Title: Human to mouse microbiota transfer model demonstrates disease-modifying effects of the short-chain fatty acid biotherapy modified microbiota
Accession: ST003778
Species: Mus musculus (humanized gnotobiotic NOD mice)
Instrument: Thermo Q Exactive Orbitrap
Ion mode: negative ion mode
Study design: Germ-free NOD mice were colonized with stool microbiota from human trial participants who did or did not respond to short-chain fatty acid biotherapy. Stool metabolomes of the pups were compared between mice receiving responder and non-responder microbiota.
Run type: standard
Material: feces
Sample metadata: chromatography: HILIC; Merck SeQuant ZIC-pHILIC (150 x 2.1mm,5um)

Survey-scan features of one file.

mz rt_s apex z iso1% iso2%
467.8317 627 3.2e4 - - -
453.4212 627 3.1e4 - - -
278.0757 628 1.1e5 - - -
595.9681 628 4.6e4 - - -
468.0217 628 2.9e4 - - -
100.9800 628 2.9e4 - - -
318.0683 628 6.8e4 - - -
490.0043 628 6.6e4 - - -
445.4353 628 5.9e4 - - -
142.0508 628 3.4e4 - - -
624.8018 628 3.1e4 - - -
495.4141 628 3.0e4 - - -
841.7069 629 3.1e4 - - -
498.4176 630 4.1e4 - - -
410.8247 631 4.1e4 - - -
746.7452 631 3.3e4 - - -
100.9726 633 3.9e4 - - -
207.0773 634 9.3e4 - - -
190.0509 634 3.7e4 - - -
420.8768 635 3.2e4 - - -
313.9168 635 2.9e4 - - -
144.9708 636 3.4e4 - - -
617.7745 636 3.1e4 - - -
735.7491 637 3.3e4 - - -
405.0300 637 3.0e4 - - -
259.0730 638 9.6e4 - - -
307.0940 639 4.6e4 - - -
365.0375 639 3.6e4 - - -
286.0788 640 3.5e4 - - -
292.1918 641 4.2e4 - - -
668.7660 641 3.6e4 - - -
189.0771 642 5.6e4 - - -
442.9646 642 4.0e4 - - -
127.0512 642 3.0e4 - - -
252.1241 643 5.4e4 - - -
100.9783 643 4.3e4 - - -
293.0656 644 7.3e4 - - -
315.0186 644 6.8e4 - - -
290.0294 644 6.3e4 - - -
483.9468 644 5.3e4 - - -
231.0363 644 4.9e4 - - -
169.0617 644 4.7e4 - - -
279.0712 644 3.4e4 - - -
548.9283 644 3.3e4 - - -
557.8418 644 2.9e4 - - -
336.9999 645 7.3e4 - - -
526.9467 645 6.4e4 - - -
249.0470 645 5.6e4 - - -
420.9825 645 4.4e4 - - -
381.8704 645 3.7e4 - - -
376.9927 646 5.3e4 - - -
410.9249 646 4.7e4 - - -
125.0720 646 4.0e4 - - -
271.0546 647 5.9e4 - - -
589.9112 647 4.8e4 - - -
460.9753 647 4.6e4 - - -
567.8007 647 4.3e4 - - -
145.0618 647 4.0e4 - - -
629.9031 647 3.1e4 - - -
143.0826 647 2.9e4 - - -
314.1245 648 9.8e4 - - -
562.7965 648 7.6e4 - - -
368.8861 648 3.7e4 - - -
418.9077 648 3.2e4 - - -
341.0504 648 3.2e4 - - -
622.7536 648 3.4e4 - - -
295.0629 648 3.0e4 - - -
381.2026 648 3.0e4 - - -
970.6812 649 3.0e4 - - -
267.0735 650 6.8e4 - - -
299.8822 650 4.7e4 - - -
100.9951 650 4.2e4 - - -
168.0501 651 1.1e5 - - -
864.7176 651 3.1e4 - - -
1114.6187 651 2.9e4 - - -
522.8057 652 1.2e5 - - -
844.7216 652 4.1e4 - - -
461.8370 652 3.4e4 - - -
266.0895 653 5.4e4 - - -
148.0074 653 4.0e4 - - -
628.7697 654 1.2e5 - - -
495.8388 655 3.3e4 - - -
368.8702 656 5.2e4 - - -
175.0247 657 8.2e4 - - -
320.9026 657 4.4e4 - - -
617.7750 657 3.8e4 - - -
776.7225 657 3.4e4 - - -
113.0244 658 9.6e4 - - -
170.9968 658 7.2e4 - - -
734.7335 658 6.9e4 - - -
238.0204 658 4.3e4 - - -
771.7407 659 4.6e4 - - -
384.8748 659 3.4e4 - - -
840.6981 660 1.0e5 - - -
584.7953 660 4.2e4 - - -
576.8022 661 7.2e4 - - -
553.7988 661 4.2e4 - - -
601.8033 661 3.8e4 - - -
144.9706 662 4.2e4 - - -
520.8137 662 3.8e4 - - -
